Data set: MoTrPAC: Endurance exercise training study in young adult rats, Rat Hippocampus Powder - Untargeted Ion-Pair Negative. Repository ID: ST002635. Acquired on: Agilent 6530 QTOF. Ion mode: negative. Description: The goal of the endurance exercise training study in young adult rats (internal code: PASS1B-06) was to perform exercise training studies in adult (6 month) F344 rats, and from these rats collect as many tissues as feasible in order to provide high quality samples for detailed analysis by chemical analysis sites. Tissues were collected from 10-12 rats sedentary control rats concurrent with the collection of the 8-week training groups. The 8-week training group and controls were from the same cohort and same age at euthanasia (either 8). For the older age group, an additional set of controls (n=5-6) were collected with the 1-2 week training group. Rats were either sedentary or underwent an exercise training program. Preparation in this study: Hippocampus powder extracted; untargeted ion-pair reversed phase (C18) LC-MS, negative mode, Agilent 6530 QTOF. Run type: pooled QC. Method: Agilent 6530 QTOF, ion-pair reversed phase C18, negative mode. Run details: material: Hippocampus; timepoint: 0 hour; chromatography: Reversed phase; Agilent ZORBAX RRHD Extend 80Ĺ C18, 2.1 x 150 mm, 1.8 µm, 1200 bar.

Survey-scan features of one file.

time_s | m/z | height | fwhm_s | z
935 | 629.455 | 9.3e4 | 6 | 1
935 | 607.473 | 4.6e4 | 6 | 1
935 | 385.236 | 2.8e4 | 7 | 1
935 | 714.432 | 1.3e4 | 6 | 1
935 | 470.214 | 1.1e4 | 8 | 1
935 | 711.458 | 8.6e3 | 6 | 1
935 | 552.217 | 4.2e3 | 8 | 1
936 | 524.299 | 1.5e4 | 7 | 1
936 | 631.257 | 4.1e3 | 6 | -
939 | 462.299 | 5.9e4 | 8 | 1
939 | 717.232 | 8.6e3 | 8 | 1
939 | 972.165 | 5.4e3 | 8 | 1
939 | 1142.118 | 4.5e3 | 8 | -
939 | 1057.142 | 4.4e3 | 8 | 1
940 | 547.277 | 1.7e4 | 8 | 1
940 | 632.255 | 1.1e4 | 8 | 1
940 | 605.455 | 7.3e3 | 5 | 1
940 | 802.210 | 7.1e3 | 9 | 1
940 | 887.187 | 6.2e3 | 8 | 1
940 | 544.300 | 5.5e3 | 8 | 1
941 | 279.233 | 1.0e4 | 6 | 1
941 | 364.211 | 4.3e3 | 6 | -
944 | 626.349 | 5.1e3 | 6 | 1
948 | 586.355 | 4.8e3 | 7 | -
957 | 650.264 | 5.8e3 | 6 | 1
957 | 59.015 | 4.7e3 | 16 | -
957 | 820.221 | 4.3e3 | 6 | 1
958 | 480.310 | 2.8e4 | 7 | 1
958 | 565.287 | 9.2e3 | 7 | 1
958 | 735.243 | 4.5e3 | 6 | 1
959 | 415.307 | 6.5e3 | 5 | 1
961 | 585.352 | 9.7e4 | 10 | 1
961 | 582.378 | 6.1e4 | 10 | 1
961 | 670.330 | 1.9e4 | 9 | 1
961 | 925.262 | 1.2e4 | 12 | 1
961 | 755.307 | 1.1e4 | 11 | 1
961 | 664.381 | 5.7e3 | 10 | 1
961 | 1108.715 | 5.1e3 | 8 | 1
962 | 840.285 | 1.5e4 | 11 | 1
962 | 1010.240 | 9.0e3 | 12 | 1
962 | 667.355 | 6.7e3 | 10 | 1
963 | 778.597 | 1.8e4 | 7 | 1
963 | 1095.217 | 7.6e3 | 13 | 1
963 | 1180.194 | 5.9e3 | 13 | 1
963 | 860.598 | 4.6e3 | 5 | 1
964 | 255.233 | 1.4e5 | 6 | 1
964 | 511.473 | 2.8e4 | 6 | 1
964 | 533.455 | 2.4e4 | 7 | 1
964 | 337.236 | 1.7e4 | 7 | 1
964 | 340.211 | 1.6e4 | 7 | 1
964 | 422.214 | 5.9e3 | 9 | 1
964 | 615.458 | 5.4e3 | 6 | 1
965 | 419.239 | 4.9e3 | 10 | 1
967 | 611.368 | 6.6e3 | 8 | 1
970 | 559.471 | 6.3e3 | 8 | 1
971 | 331.265 | 1.3e4 | 6 | 1
971 | 537.489 | 5.0e3 | 7 | 1
971 | 804.614 | 4.4e3 | 8 | 1
972 | 281.249 | 1.2e5 | 6 | 1
972 | 585.487 | 2.4e4 | 6 | 1
972 | 563.505 | 2.3e4 | 6 | 1
972 | 366.227 | 2.1e4 | 7 | 1
972 | 363.252 | 1.8e4 | 7 | 1
972 | 448.230 | 6.9e3 | 8 | 1
973 | 445.255 | 4.3e3 | 10 | 1
977 | 464.315 | 1.1e4 | 9 | 1
978 | 996.742 | 6.0e3 | 59 | -
978 | 656.832 | 4.2e3 | 60 | -
982 | 982.991 | 1.6e4 | 152 | 1
982 | 1081.719 | 6.1e3 | 51 | -
983 | 741.809 | 5.3e3 | 68 | -
986 | 1166.697 | 6.2e3 | 43 | -
987 | 470.261 | 6.9e3 | 7 | 1
992 | 1062.019 | 1.2e4 | 10 | 2
992 | 1073.010 | 6.0e3 | 8 | 2
993 | 978.594 | 2.1e4 | 7 | 1
993 | 915.599 | 1.1e4 | 8 | 1
1016 | 822.597 | 5.1e3 | 30 | -
1021 | 283.265 | 1.6e5 | 7 | 1
1021 | 567.536 | 3.7e4 | 7 | 1
1021 | 589.518 | 3.6e4 | 7 | 1
1021 | 450.245 | 1.1e4 | 10 | 1
1021 | 671.521 | 8.0e3 | 8 | 1
1021 | 674.496 | 6.0e3 | 7 | 1
1022 | 365.268 | 2.9e4 | 9 | 1
1022 | 368.242 | 2.6e4 | 9 | 1
1022 | 447.271 | 9.2e3 | 8 | 1
1022 | 453.220 | 4.1e3 | 9 | 1
1023 | 951.897 | 2.1e4 | 12 | 1
1026 | 916.472 | 1.5e4 | 10 | 2
1028 | 309.280 | 6.4e3 | 7 | 1
1030 | 1074.019 | 2.7e4 | 10 | 2
1030 | 1085.537 | 6.1e3 | 9 | 1
1031 | 1063.028 | 6.3e4 | 9 | 2
1031 | 1084.034 | 1.5e4 | 10 | 2
1031 | 1095.023 | 8.4e3 | 9 | 2
1031 | 1137.513 | 4.1e3 | 10 | 2
1032 | 1116.510 | 1.1e4 | 11 | 2
1034 | 1159.000 | 5.3e3 | 10 | 2
1039 | 794.543 | 4.2e3 | 44 | -
